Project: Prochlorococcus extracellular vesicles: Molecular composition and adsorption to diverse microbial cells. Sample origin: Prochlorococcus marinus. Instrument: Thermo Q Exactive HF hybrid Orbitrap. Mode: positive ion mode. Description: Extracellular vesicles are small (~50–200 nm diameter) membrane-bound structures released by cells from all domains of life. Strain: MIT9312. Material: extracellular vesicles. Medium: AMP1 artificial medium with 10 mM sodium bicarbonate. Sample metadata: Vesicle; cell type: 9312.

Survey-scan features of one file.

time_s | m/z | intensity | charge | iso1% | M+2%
44 | 215.093 | 1.8e5 | - | - | -
44 | 231.116 | 1.4e5 | - | - | -
44 | 112.062 | 1.2e5 | - | - | -
44 | 179.064 | 7.5e4 | - | - | -
44 | 120.081 | 6.1e4 | - | - | -
44 | 172.153 | 5.1e4 | - | - | -
44 | 324.077 | 4.6e4 | - | - | -
44 | 119.069 | 4.2e4 | - | - | -
46 | 142.119 | 1.5e5 | - | - | -
46 | 158.027 | 6.0e4 | - | - | -
47 | 537.166 | 6.8e4 | - | - | -
47 | 150.112 | 6.3e4 | - | - | -
47 | 160.133 | 5.1e4 | - | - | -
48 | 199.181 | 9.1e4 | - | - | -
48 | 143.114 | 7.0e4 | - | - | -
49 | 242.223 | 1.1e5 | - | - | -
49 | 113.091 | 1.1e5 | - | - | -
49 | 158.118 | 5.9e4 | - | - | -
49 | 84.081 | 4.3e4 | - | - | -
50 | 175.108 | 4.8e4 | - | - | -
51 | 91.051 | 6.6e4 | - | - | -
51 | 103.098 | 4.8e4 | - | - | -
52 | 124.040 | 4.9e4 | - | - | -
53 | 165.077 | 7.5e4 | - | - | -
53 | 207.124 | 4.7e4 | - | - | -
54 | 209.052 | 4.3e4 | - | - | -
55 | 344.228 | 5.8e4 | - | - | -
55 | 249.185 | 4.7e4 | - | - | -
56 | 124.041 | 5.1e4 | - | - | -
57 | 98.080 | 4.6e4 | - | - | -
58 | 221.128 | 1.0e5 | - | - | -
59 | 135.067 | 9.2e4 | - | - | -
62 | 158.154 | 1.5e5 | - | - | -
62 | 587.453 | 1.4e5 | - | - | -
62 | 251.223 | 6.9e4 | - | - | -
62 | 365.136 | 4.9e4 | - | - | -
63 | 245.267 | 8.0e4 | - | - | -
63 | 220.925 | 4.7e4 | - | - | -
64 | 388.254 | 4.5e4 | - | - | -
66 | 211.144 | 5.8e4 | - | - | -
66 | 177.077 | 4.3e4 | - | - | -
68 | 242.967 | 5.3e4 | - | - | -
68 | 309.131 | 5.0e4 | - | - | -
68 | 292.876 | 4.9e4 | - | - | -
69 | 251.173 | 8.7e4 | - | - | -
70 | 157.170 | 3.9e5 | 1 | 12 | -
70 | 588.457 | 5.4e4 | - | - | -
71 | 238.191 | 4.3e4 | - | - | -
72 | 195.186 | 6.0e4 | - | - | -
74 | 140.682 | 7.4e4 | - | - | -
74 | 141.547 | 7.0e4 | - | - | -
76 | 95.024 | 8.6e4 | - | - | -
78 | 176.071 | 5.7e4 | - | - | -
80 | 531.201 | 2.4e5 | 1 | 18 | -
80 | 265.189 | 2.0e5 | - | - | -
80 | 156.042 | 1.9e5 | - | - | -
80 | 449.147 | 1.8e5 | - | - | -
80 | 288.944 | 1.2e5 | - | - | -
80 | 210.160 | 8.4e4 | - | - | -
80 | 164.093 | 8.2e4 | - | - | -
80 | 217.104 | 7.5e4 | - | - | -
80 | 237.233 | 7.3e4 | - | - | -
80 | 281.163 | 7.3e4 | - | - | -
80 | 146.117 | 5.2e4 | - | - | -
80 | 191.093 | 5.1e4 | - | - | -
80 | 261.131 | 5.0e4 | - | - | -
80 | 213.123 | 4.9e4 | - | - | -
80 | 215.125 | 4.9e4 | - | - | -
80 | 392.292 | 4.7e4 | - | - | -
80 | 238.119 | 4.7e4 | - | - | -
80 | 196.144 | 4.5e4 | - | - | -
80 | 273.167 | 4.4e4 | - | - | -
80 | 162.899 | 4.4e4 | - | - | -
82 | 223.180 | 6.6e4 | - | - | -
82 | 190.957 | 4.7e4 | - | - | -
82 | 141.051 | 7.5e4 | - | - | -
83 | 195.121 | 1.4e5 | - | - | -
83 | 124.041 | 4.9e4 | - | - | -
84 | 405.200 | 1.7e5 | - | - | -
84 | 226.211 | 8.5e4 | - | - | -
84 | 125.038 | 6.7e4 | - | - | -
84 | 285.029 | 5.4e4 | - | - | -
84 | 341.037 | 5.3e4 | - | - | -
85 | 177.114 | 4.6e4 | - | - | -
87 | 165.071 | 5.4e4 | - | - | -
88 | 319.055 | 9.9e4 | - | - | -
88 | 326.900 | 5.0e4 | - | - | -
88 | 239.149 | 4.9e4 | - | - | -
89 | 452.147 | 1.4e5 | - | - | -
89 | 376.319 | 7.0e4 | - | - | -
90 | 139.050 | 5.0e4 | - | - | -
90 | 124.041 | 4.7e4 | - | - | -
90 | 304.285 | 4.3e4 | - | - | -
91 | 165.062 | 5.9e4 | - | - | -
91 | 267.226 | 5.6e4 | - | - | -
91 | 182.173 | 4.8e4 | - | - | -
93 | 373.094 | 6.8e4 | - | - | -
93 | 84.058 | 4.6e4 | - | - | -
94 | 119.082 | 3.4e5 | - | - | -
94 | 175.098 | 9.0e4 | - | - | -
94 | 115.095 | 6.1e4 | - | - | -
95 | 173.078 | 6.2e4 | - | - | -
96 | 142.119 | 1.6e5 | - | - | -
96 | 339.345 | 6.0e4 | - | - | -
96 | 208.170 | 4.4e4 | - | - | -
97 | 225.197 | 8.4e4 | - | - | -
97 | 188.093 | 7.4e4 | - | - | -
97 | 209.165 | 5.5e4 | - | - | -
98 | 270.279 | 9.3e4 | - | - | -
98 | 211.180 | 8.7e4 | - | - | -
98 | 335.158 | 8.4e4 | - | - | -
98 | 208.181 | 5.3e4 | - | - | -
98 | 555.318 | 5.0e4 | - | - | -
99 | 130.123 | 5.3e5 | - | - | -
99 | 261.121 | 1.5e5 | - | - | -
99 | 354.051 | 9.8e4 | - | - | -
99 | 241.155 | 9.3e4 | - | - | -
99 | 187.108 | 8.9e4 | - | - | -
99 | 210.196 | 8.2e4 | - | - | -
99 | 193.109 | 6.5e4 | - | - | -
99 | 215.175 | 5.7e4 | - | - | -
99 | 351.952 | 5.6e4 | - | - | -
99 | 310.925 | 5.6e4 | - | - | -
99 | 178.109 | 5.4e4 | - | - | -
99 | 201.160 | 4.6e4 | - | - | -
100 | 190.107 | 5.9e5 | 1 | 8 | -
100 | 268.014 | 4.3e5 | - | - | -
100 | 520.355 | 3.4e5 | 1 | 36 | -
100 | 400.244 | 2.1e5 | - | - | -
100 | 193.134 | 1.2e5 | - | - | -
100 | 503.328 | 1.1e5 | - | - | -
100 | 223.977 | 1.1e5 | - | - | -
100 | 257.149 | 8.9e4 | - | - | -
100 | 306.030 | 8.6e4 | - | - | -
100 | 432.238 | 6.9e4 | - | - | -
100 | 187.144 | 6.1e4 | - | - | -
100 | 240.171 | 4.8e4 | - | - | -
101 | 194.085 | 3.5e5 | 1 | 15 | -
101 | 805.452 | 2.1e5 | 1 | 43 | -
101 | 206.025 | 2.1e5 | - | - | -
101 | 741.467 | 1.7e5 | 1 | 72 | -
101 | 856.581 | 1.4e5 | 1 | 50 | -
101 | 833.484 | 9.7e4 | - | - | -
101 | 827.432 | 9.7e4 | - | - | -
101 | 383.217 | 9.4e4 | - | - | -
101 | 214.100 | 9.2e4 | - | - | -
101 | 803.495 | 7.4e4 | - | - | -
101 | 423.183 | 6.0e4 | - | - | -
101 | 352.321 | 5.7e4 | - | - | -
101 | 95.044 | 5.4e4 | - | - | -
102 | 561.451 | 5.9e5 | 1 | 37 | -
102 | 794.512 | 5.5e5 | 1 | 51 | -
102 | 796.528 | 4.9e5 | 1 | 41 | -
102 | 815.494 | 4.3e5 | 1 | 53 | -
102 | 719.486 | 4.3e5 | 1 | 37 | 12
102 | 754.477 | 3.2e5 | 1 | 35 | -
102 | 829.477 | 3.2e5 | 1 | 47 | -
102 | 840.585 | 3.1e5 | 1 | 49 | -
102 | 549.486 | 2.3e5 | 1 | 27 | -
102 | 563.467 | 1.9e5 | 1 | 45 | -
102 | 757.461 | 1.6e5 | - | - | -
102 | 232.081 | 1.6e5 | - | - | -
102 | 868.545 | 1.4e5 | 1 | 49 | -
102 | 852.550 | 1.4e5 | - | - | -
102 | 728.462 | 1.4e5 | - | - | -
102 | 551.503 | 1.3e5 | 1 | 47 | -
102 | 214.071 | 1.2e5 | - | - | -
102 | 463.353 | 1.2e5 | - | - | -
102 | 870.560 | 1.2e5 | 1 | 58 | -
102 | 838.570 | 1.2e5 | - | - | -
102 | 437.220 | 1.0e5 | - | - | -
102 | 850.532 | 9.4e4 | - | - | -
102 | 826.572 | 8.8e4 | - | - | -
102 | 581.477 | 7.4e4 | - | - | -
102 | 836.556 | 7.2e4 | - | - | -
102 | 866.529 | 5.9e4 | - | - | -
102 | 213.094 | 5.8e4 | - | - | -
103 | 811.464 | 6.6e5 | - | - | -
103 | 770.508 | 6.1e5 | 1 | 42 | 13
103 | 523.472 | 5.9e5 | 1 | 33 | -
103 | 717.470 | 5.8e5 | 1 | 40 | -
103 | 794.471 | 5.7e5 | 1 | 45 | -
103 | 511.257 | 5.1e5 | 1 | 28 | -
103 | 787.463 | 4.6e5 | 1 | 44 | -
103 | 539.288 | 4.2e5 | 1 | 29 | -
103 | 801.444 | 3.8e5 | 1 | 39 | -
103 | 838.500 | 2.6e5 | - | - | -
103 | 804.494 | 2.4e5 | - | - | -
103 | 839.498 | 2.3e5 | - | - | -
103 | 755.446 | 2.3e5 | - | - | -
103 | 311.258 | 2.1e5 | - | - | -
103 | 535.436 | 1.9e5 | 1 | 48 | -
103 | 313.176 | 1.9e5 | - | - | -
103 | 731.450 | 1.9e5 | 1 | 53 | -
103 | 543.440 | 1.6e5 | - | - | -
103 | 768.497 | 1.5e5 | 1 | 71 | -
103 | 521.456 | 1.4e5 | - | - | -
103 | 831.491 | 1.4e5 | - | - | -
103 | 732.483 | 1.3e5 | - | - | -
103 | 752.463 | 1.1e5 | - | - | -
